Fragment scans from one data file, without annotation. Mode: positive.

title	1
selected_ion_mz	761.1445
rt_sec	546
m/z (Th)	intensity
184.0729	100
185.0764	13

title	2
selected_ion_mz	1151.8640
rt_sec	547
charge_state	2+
m/z (Th)	intensity
184.0728	100
782.5637	65
760.5829	41
783.5713	37
761.5854	30
723.4888	25
1521.1539	24
599.4996	18
1543.1392	17
724.4997	12

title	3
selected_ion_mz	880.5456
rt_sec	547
m/z (Th)	intensity
782.5632	100
723.4864	42
599.4994	40
146.9810	30
86.0962	9
821.6117	8
616.4020	8
722.0067	7
514.8843	7
146.9717	7

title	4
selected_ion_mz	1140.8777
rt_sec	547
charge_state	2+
m/z (Th)	intensity
184.0729	100
760.5816	46
1521.1587	29
761.5862	27
1520.1600	13
1522.1514	8
185.0756	5
1427.3907	2
1970.3536	2
775.6353	2

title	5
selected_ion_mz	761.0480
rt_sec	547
m/z (Th)	intensity
184.0728	100
185.0763	7

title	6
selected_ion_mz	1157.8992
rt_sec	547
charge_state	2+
m/z (Th)	intensity
184.0729	100
760.5828	69
761.5864	33
1521.1632	31
1520.1617	18
1522.1710	8
185.0764	5
762.5991	2

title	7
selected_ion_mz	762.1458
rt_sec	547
m/z (Th)	intensity
184.0728	100
185.0764	20
186.0772	6

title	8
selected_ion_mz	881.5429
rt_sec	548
m/z (Th)	intensity
783.5600	100
724.4886	49
146.9812	48
600.5022	36
437.5240	24
285.9921	24
218.9777	22
365.2141	22
332.4057	22
159.9168	21

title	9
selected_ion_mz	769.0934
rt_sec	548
m/z (Th)	intensity
184.0728	100
760.5828	13
761.5855	3
185.0762	2

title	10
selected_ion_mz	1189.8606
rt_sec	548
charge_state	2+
m/z (Th)	intensity
184.0728	100
760.5845	52
1521.1631	44
761.5893	32
1520.1642	27
1522.1527	13
1963.5624	10
1045.7563	10
1457.0552	10
893.7595	9

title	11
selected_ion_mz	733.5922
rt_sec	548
m/z (Th)	intensity
184.0728	100
185.0765	20
186.0783	5
431.9122	4
223.8471	4
297.8443	4
135.0412	4
432.3533	3
358.0002	3

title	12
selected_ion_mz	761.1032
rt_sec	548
m/z (Th)	intensity
184.0728	100
185.0762	10

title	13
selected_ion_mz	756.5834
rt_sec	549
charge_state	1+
m/z (Th)	intensity
184.0728	100
664.5644	4
323.9777	4
196.0469	4
67.0745	3
200.2403	3
142.9948	3

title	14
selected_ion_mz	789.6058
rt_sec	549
m/z (Th)	intensity
184.0728	100
185.0763	36
186.0772	24
789.6074	10
187.0807	2

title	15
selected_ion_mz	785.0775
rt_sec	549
m/z (Th)	intensity
184.0727	100
146.9814	11
185.0759	9
86.0962	4
179.1673	3
57.0077	3

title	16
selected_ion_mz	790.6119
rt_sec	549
m/z (Th)	intensity
605.5487	100
184.0727	9
186.0775	4
95.0852	4
265.2528	3
81.0699	3
352.2842	3
185.0770	3
71.0856	2
339.2894	2

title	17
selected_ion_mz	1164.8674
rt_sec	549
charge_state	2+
m/z (Th)	intensity
184.0726	100
782.5677	41
760.5933	39
1206.5674	27
809.5878	22
1135.3284	21
664.3503	19
672.9583	19
484.4447	19
651.6509	17

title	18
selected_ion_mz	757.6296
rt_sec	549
m/z (Th)	intensity
184.0727	100
185.0750	5
434.6571	4
347.4119	4
409.1033	4
197.9229	3

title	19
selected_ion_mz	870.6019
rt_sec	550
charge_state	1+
m/z (Th)	intensity
593.5493	100
373.9331	8
372.0140	8
65.9499	6

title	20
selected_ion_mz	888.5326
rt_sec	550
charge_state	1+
m/z (Th)	intensity
605.5487	100
605.4541	7
378.1418	6
532.3259	6
507.2360	6
283.0496	6
121.0376	6
249.8507	6
219.7442	5
104.8553	5

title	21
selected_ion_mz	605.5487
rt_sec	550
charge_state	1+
m/z (Th)	intensity
605.5487	100
555.6006	64
568.2754	61
383.7852	53
146.9883	52
133.9184	50
234.1684	50
59.9999	37

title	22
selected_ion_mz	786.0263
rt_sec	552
m/z (Th)	intensity
184.0729	100

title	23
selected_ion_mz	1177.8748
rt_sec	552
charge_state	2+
m/z (Th)	intensity
184.0729	100
1296.0426	55
742.5428	43
843.7282	42
630.3859	42
326.1424	40
802.1827	38
237.8125	26

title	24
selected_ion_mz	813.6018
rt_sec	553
m/z (Th)	intensity
207.9975	100
184.0729	94
185.0762	26
186.0770	24
606.5467	17
764.5101	9
229.0264	8
217.1221	8
345.3791	8

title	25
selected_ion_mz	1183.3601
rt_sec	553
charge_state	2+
m/z (Th)	intensity
184.0728	100
605.5489	97
786.5954	51
606.5499	15
760.5825	12
787.6083	9
955.7767	8
2115.8945	8
1545.5602	7
1043.0479	7

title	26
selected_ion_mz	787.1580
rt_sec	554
m/z (Th)	intensity
184.0729	100
185.0764	10

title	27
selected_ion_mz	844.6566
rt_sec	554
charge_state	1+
m/z (Th)	intensity
184.0730	100
786.6011	16
401.4762	8
711.2780	8
175.1704	8
332.0961	7
131.1122	7
244.8844	7

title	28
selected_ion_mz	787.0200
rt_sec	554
m/z (Th)	intensity
184.0730	100
185.0762	5

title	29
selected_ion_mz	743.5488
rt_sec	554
m/z (Th)	intensity
602.5220	100
184.0729	31
601.5117	21
319.9710	17
113.1174	16
221.7438	16
319.0253	15

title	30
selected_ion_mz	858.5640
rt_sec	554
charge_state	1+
m/z (Th)	intensity
184.0726	100
341.2203	10
627.8839	9
363.8731	8
74.8876	7
215.8999	6

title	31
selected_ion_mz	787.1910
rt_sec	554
m/z (Th)	intensity
184.0728	100
185.0764	14

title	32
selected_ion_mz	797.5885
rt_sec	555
m/z (Th)	intensity
184.0729	100
185.0762	7
146.9812	6
86.0962	6
625.5165	5
749.5068	5
786.5961	4

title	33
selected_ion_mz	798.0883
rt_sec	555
m/z (Th)	intensity
184.0729	100
146.9811	9
185.0763	7
625.5107	4
86.0961	4
626.5185	4
749.5087	2
786.5869	2
787.5941	2

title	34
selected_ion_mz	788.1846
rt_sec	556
m/z (Th)	intensity
184.0729	100
185.0765	25
186.0773	9

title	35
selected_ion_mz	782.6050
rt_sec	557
m/z (Th)	intensity
184.0728	100
146.9818	10
599.4997	10
723.4865	9
577.5136	5
86.0962	3
544.5575	2

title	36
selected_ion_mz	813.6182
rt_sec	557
m/z (Th)	intensity
184.0728	100
207.9974	22
185.0765	12
86.0965	3
272.0509	3
112.0253	2

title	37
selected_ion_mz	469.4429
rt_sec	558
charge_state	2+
m/z (Th)	intensity
341.3506	100
131.0054	33
91.2939	33
656.5410	26
241.8996	26
783.1718	24
98.9144	24
186.5337	23
223.5812	23
233.7519	23

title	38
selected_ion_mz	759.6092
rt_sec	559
m/z (Th)	intensity
184.0728	100
185.0767	13
759.6031	6

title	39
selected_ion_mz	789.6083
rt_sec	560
m/z (Th)	intensity
184.0729	100
185.0764	34
186.0772	22
789.6119	10
187.0809	3
86.0965	2

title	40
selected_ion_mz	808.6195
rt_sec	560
m/z (Th)	intensity
184.0727	100
625.5139	40
146.9813	28
749.5082	27
86.0963	7
603.5317	5
361.4467	4
141.8190	4

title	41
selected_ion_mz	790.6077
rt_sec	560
m/z (Th)	intensity
605.5489	100
184.0728	8
95.0852	3
265.2520	3
186.0771	3
185.0771	3
352.2835	3
97.1011	2
83.0853	2
339.2903	2

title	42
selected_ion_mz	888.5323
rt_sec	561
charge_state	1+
m/z (Th)	intensity
605.5501	100
91.2929	27
436.7477	20
83.3711	18
166.6639	18
276.6315	17
90.1558	17
75.2066	16
71.3391	16
73.2781	16

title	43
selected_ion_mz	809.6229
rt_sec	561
m/z (Th)	intensity
184.0727	100
626.5128	20
146.9814	18
750.5074	13
185.0769	7
86.0962	6
327.3722	5

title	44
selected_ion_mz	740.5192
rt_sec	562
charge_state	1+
m/z (Th)	intensity
164.0079	100
740.5121	56
599.4950	49
577.5144	45
120.9662	36
322.9408	21
412.3220	19
115.1478	16

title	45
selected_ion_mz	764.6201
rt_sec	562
m/z (Th)	intensity
184.0729	100
764.6115	9
186.0773	7
387.2893	7
111.8528	5
710.6122	5
448.1630	4
334.3636	4
181.8117	4

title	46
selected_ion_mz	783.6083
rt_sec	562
m/z (Th)	intensity
184.0729	100
146.9814	13
600.5007	11
724.4942	8
185.0754	8
512.8192	7

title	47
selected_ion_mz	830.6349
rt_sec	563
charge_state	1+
m/z (Th)	intensity
184.0729	100
786.5923	17
694.8374	14
783.8002	13
183.9346	12
453.2469	11
164.0514	11
172.9603	11
73.9754	10

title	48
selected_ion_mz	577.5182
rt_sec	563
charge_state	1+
m/z (Th)	intensity
577.5121	100
91.2933	90
324.6320	85
67.6357	78
131.4114	76
86.4392	76
110.4716	68
89.1707	66
66.1723	56
52.2995	52

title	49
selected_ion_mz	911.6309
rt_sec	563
m/z (Th)	intensity
634.5743	100
633.5686	29
632.5648	26
743.6088	19
271.3130	18
549.2098	17
351.0861	17

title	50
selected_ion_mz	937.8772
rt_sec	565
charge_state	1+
m/z (Th)	intensity
341.3524	100
651.5710	83
542.8043	51
837.4810	48
634.6096	45
807.0490	45
904.8713	44
384.9297	41
159.1085	39
76.0450	36

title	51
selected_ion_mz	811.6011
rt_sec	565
m/z (Th)	intensity
184.0728	100
320.1659	9
185.0768	8
567.0900	7
287.0499	7
268.1863	7
74.0695	6
68.9531	5

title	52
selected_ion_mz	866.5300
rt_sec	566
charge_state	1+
m/z (Th)	intensity
627.5319	100
341.3037	25
129.8819	5
357.4155	5

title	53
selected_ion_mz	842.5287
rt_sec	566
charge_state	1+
m/z (Th)	intensity
603.5334	100
657.5801	38
565.5486	15
603.4393	6
71.0855	5
343.7891	5
67.0592	5
357.8027	5
334.6713	4
209.8179	4

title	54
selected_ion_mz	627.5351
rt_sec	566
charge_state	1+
m/z (Th)	intensity
385.8133	100
168.1535	90
592.9826	89
153.1896	84
278.1787	84
278.9982	82
354.8867	82
175.9166	75

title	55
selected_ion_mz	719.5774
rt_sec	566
m/z (Th)	intensity
184.0728	100
578.5209	19
185.0763	15
719.5757	8

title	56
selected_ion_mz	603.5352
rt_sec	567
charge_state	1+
m/z (Th)	intensity
442.4347	100
185.9548	92
99.4211	90
194.6984	86
394.7397	84
60.6236	82
81.7249	77
61.5380	68

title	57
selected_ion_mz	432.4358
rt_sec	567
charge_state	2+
m/z (Th)	intensity
432.4342	100
341.3512	12
314.3299	11
91.2923	7
136.4293	7
540.6115	7
71.2173	7
70.3629	6
147.8304	6
93.2134	6

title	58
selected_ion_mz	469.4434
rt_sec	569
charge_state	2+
m/z (Th)	intensity
341.3517	100
469.4424	49
326.2925	35
342.3542	26
372.5754	20
465.5039	16
285.0005	16
402.0702	16
280.8062	15
81.2723	15

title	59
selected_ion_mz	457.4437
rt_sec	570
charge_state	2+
m/z (Th)	intensity
457.4411	100
341.3509	76
632.1554	29
887.0455	27
329.6669	26
188.4284	24
152.3075	22
107.2289	22
110.3319	22
138.0420	22

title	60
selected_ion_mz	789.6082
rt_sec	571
m/z (Th)	intensity
184.0730	100
185.0772	30
186.0768	27
134.0392	6
351.7942	6
383.3787	6
455.1186	6

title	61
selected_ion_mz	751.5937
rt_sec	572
m/z (Th)	intensity
184.0726	100
185.0763	40
186.0773	21
333.0224	13
247.8814	12
61.8890	10

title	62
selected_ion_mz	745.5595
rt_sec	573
m/z (Th)	intensity
184.0729	100
185.0763	13
604.5366	5

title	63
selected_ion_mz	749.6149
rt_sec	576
m/z (Th)	intensity
184.0728	100
185.0764	25
186.0768	16
284.0878	2

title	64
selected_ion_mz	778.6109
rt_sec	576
m/z (Th)	intensity
184.0727	100
386.2761	51
387.2787	32
385.2710	27
185.0771	16
393.2966	13
186.0780	13
720.5844	12
394.2987	7
302.7602	5

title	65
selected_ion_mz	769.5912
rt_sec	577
m/z (Th)	intensity
628.5351	100
184.0723	36
710.5186	33
769.5800	24
341.3036	23
342.3045	15
146.9808	11
171.9500	7
84.0664	7
147.9282	7

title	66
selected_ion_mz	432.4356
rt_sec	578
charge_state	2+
m/z (Th)	intensity
432.4339	100
743.4842	20
579.1455	18
341.3494	17
459.0190	17
191.8642	17
76.1639	16
268.2978	16
170.8944	16
181.5333	15

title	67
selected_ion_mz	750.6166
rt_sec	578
m/z (Th)	intensity
184.0728	100
186.0769	37
185.0770	31
187.0802	14
750.6113	8
729.2238	8
535.6125	7
258.9066	7
410.3466	7
220.7678	7

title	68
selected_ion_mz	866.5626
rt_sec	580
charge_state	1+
m/z (Th)	intensity
768.5820	100
709.5061	69
178.9781	20
751.8055	20
205.1024	19
314.9635	19
291.0259	18
311.1542	18
409.1028	18
111.8634	17

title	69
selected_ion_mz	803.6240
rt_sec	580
m/z (Th)	intensity
184.0729	100
185.0759	36
186.0782	25
803.6158	14
178.0469	9
729.8182	8
78.0890	7
65.9977	6

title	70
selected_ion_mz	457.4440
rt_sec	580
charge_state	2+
m/z (Th)	intensity
341.3519	100
457.4449	77
314.2940	25
314.3276	23
268.2975	22
360.2857	18
859.1273	18
884.4691	18
91.2957	16
202.6949	14

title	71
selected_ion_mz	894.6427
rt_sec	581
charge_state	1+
m/z (Th)	intensity
617.5840	100
880.0138	36
300.2175	32
742.6164	32
538.7448	31
443.7665	29
430.3464	26
162.8607	25

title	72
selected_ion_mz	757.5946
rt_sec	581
m/z (Th)	intensity
184.0728	100
616.5365	47
709.5108	16
400.1003	9
310.7885	8
187.8727	7
56.0634	6
110.9624	6

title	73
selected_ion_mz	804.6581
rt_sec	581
m/z (Th)	intensity
184.0729	100
619.5646	91
746.5938	13
602.8465	8
470.7133	8
228.9001	7
56.0624	6

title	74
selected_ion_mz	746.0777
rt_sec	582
m/z (Th)	intensity
184.0729	100

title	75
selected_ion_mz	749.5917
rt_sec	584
m/z (Th)	intensity
184.0728	100
185.0763	39
313.2726	34
314.2760	32
186.0773	29
552.5059	24
551.5001	5
187.0816	4

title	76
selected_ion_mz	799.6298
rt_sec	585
m/z (Th)	intensity
184.0730	100
185.0759	29
186.0775	23
69.9042	9
799.6241	8
232.2428	7
202.1122	7
98.0009	7

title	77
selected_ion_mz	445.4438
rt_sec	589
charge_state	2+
m/z (Th)	intensity
445.4441	100
336.2892	24
314.3272	19
341.3515	19
192.8307	15
200.4635	14
141.1418	13
166.7082	13
82.9679	13
93.1290	13

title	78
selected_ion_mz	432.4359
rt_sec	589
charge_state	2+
m/z (Th)	intensity
432.4352	100
91.2938	24
791.3249	20
685.8344	17
233.3023	17
233.8292	16
280.1111	15
71.1853	13
97.7923	13
84.5190	13

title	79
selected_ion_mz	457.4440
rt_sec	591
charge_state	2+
m/z (Th)	intensity
457.4438	100
341.3513	95
314.2927	43
268.3000	30
91.2936	22
360.2878	22
747.7940	20
342.3550	18
114.8555	18
423.1169	18

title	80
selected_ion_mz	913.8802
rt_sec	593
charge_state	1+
m/z (Th)	intensity
627.5813	100
341.3539	78
222.0490	62
193.9148	56

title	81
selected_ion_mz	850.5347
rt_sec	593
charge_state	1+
m/z (Th)	intensity
361.2727	100
392.2885	42
184.0723	31
465.1844	23
473.4234	21
505.8434	21
267.0798	20

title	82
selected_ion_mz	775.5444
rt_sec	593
m/z (Th)	intensity
184.0728	100
185.0760	20
186.0776	12
374.3687	4
164.0074	3
99.9708	2
58.9992	2

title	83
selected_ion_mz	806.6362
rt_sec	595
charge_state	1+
m/z (Th)	intensity
184.0730	100
762.5900	21
165.1903	10
277.0905	9
196.9004	9

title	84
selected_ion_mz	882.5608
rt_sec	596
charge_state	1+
m/z (Th)	intensity
784.5688	100
725.4950	64
273.7155	31
471.4148	30
636.8123	28
97.0976	26
530.3856	25
148.9447	23
98.1243	22

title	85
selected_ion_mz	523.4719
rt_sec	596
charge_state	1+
m/z (Th)	intensity
370.4525	100
84.9104	95
123.9049	86
229.2483	78

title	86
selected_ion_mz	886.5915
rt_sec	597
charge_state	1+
m/z (Th)	intensity
184.0730	100
788.6094	12
855.6943	8
580.1953	7
589.4563	7
404.7654	7
200.8582	7
705.7253	6
559.5696	6
201.2491	6

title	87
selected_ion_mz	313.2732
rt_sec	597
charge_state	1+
m/z (Th)	intensity
313.2725	100
306.8793	56
301.6978	51
106.9171	47
63.0749	44
72.8793	41

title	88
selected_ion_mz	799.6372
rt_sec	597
m/z (Th)	intensity
184.0729	100
185.0758	9
799.6274	6
792.4802	4
146.9814	4
167.9845	4
482.9219	4
482.3637	4
188.1860	3
86.0963	3

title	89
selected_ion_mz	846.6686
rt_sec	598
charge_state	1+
m/z (Th)	intensity
184.0727	100
788.6076	21
770.5260	7
505.5629	6
182.9403	6
82.8914	5
67.0415	5

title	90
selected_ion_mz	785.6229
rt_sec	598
m/z (Th)	intensity
184.0728	100
146.9824	3
185.0768	2

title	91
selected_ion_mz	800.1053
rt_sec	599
m/z (Th)	intensity
184.0728	100
146.9812	10
751.5173	6
86.0962	5
185.0762	5
752.5193	5
627.5267	4
788.6151	4
628.5280	3
789.5939	2

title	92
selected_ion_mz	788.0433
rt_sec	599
m/z (Th)	intensity
184.0729	100

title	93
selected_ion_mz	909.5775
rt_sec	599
m/z (Th)	intensity
811.5999	100
752.5191	44
628.5316	27
613.6554	20
735.1440	19
146.9812	17
356.2646	17

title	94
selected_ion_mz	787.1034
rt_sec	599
m/z (Th)	intensity
184.0728	100
185.0768	15
146.9808	8
721.4153	8
234.9550	6
180.1631	6
66.8967	5
124.0455	5

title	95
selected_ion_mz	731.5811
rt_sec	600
m/z (Th)	intensity
590.5566	100
498.4206	15
350.7776	14
234.7655	12
604.3657	12
448.0475	12
568.1556	12
574.2932	11
184.0723	11
96.1078	10

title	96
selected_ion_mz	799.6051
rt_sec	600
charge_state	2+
m/z (Th)	intensity
184.0729	100
810.5963	54
788.6147	30
751.5218	22
627.5313	15
811.6001	14
789.6200	8
146.9813	7
752.5225	5
185.0766	4

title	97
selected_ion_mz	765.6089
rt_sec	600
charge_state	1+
m/z (Th)	intensity
184.0731	100
185.0765	28
186.0778	22
765.6087	11
101.9809	6
54.8979	5

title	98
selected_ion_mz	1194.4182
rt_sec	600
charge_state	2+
m/z (Th)	intensity
184.0730	100
811.6019	47
810.6006	45
789.6160	32
2121.5532	27
788.6189	27
1566.9204	24
751.5240	23
1358.6239	20
482.8774	16

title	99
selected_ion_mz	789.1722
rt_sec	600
m/z (Th)	intensity
184.0728	100
185.0763	14

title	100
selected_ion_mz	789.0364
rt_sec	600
m/z (Th)	intensity
184.0728	100
185.0763	4

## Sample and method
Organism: Homo sapiens
MS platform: Thermo Q Exactive Orbitrap
This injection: genotype: THEM6 overexpression; extract: butanol-methanol 1:1; strain: CWR22res; material: prostate cancer cells; condition: CWR22res_T6_OE; chromatography: Reversed phase; Acquity CSH C18 (100 x 2.1mm, 1.7um)
Project: THEM6-mediated lipid remodelling sustains stress resistance in cancer (Part 3)
Accession: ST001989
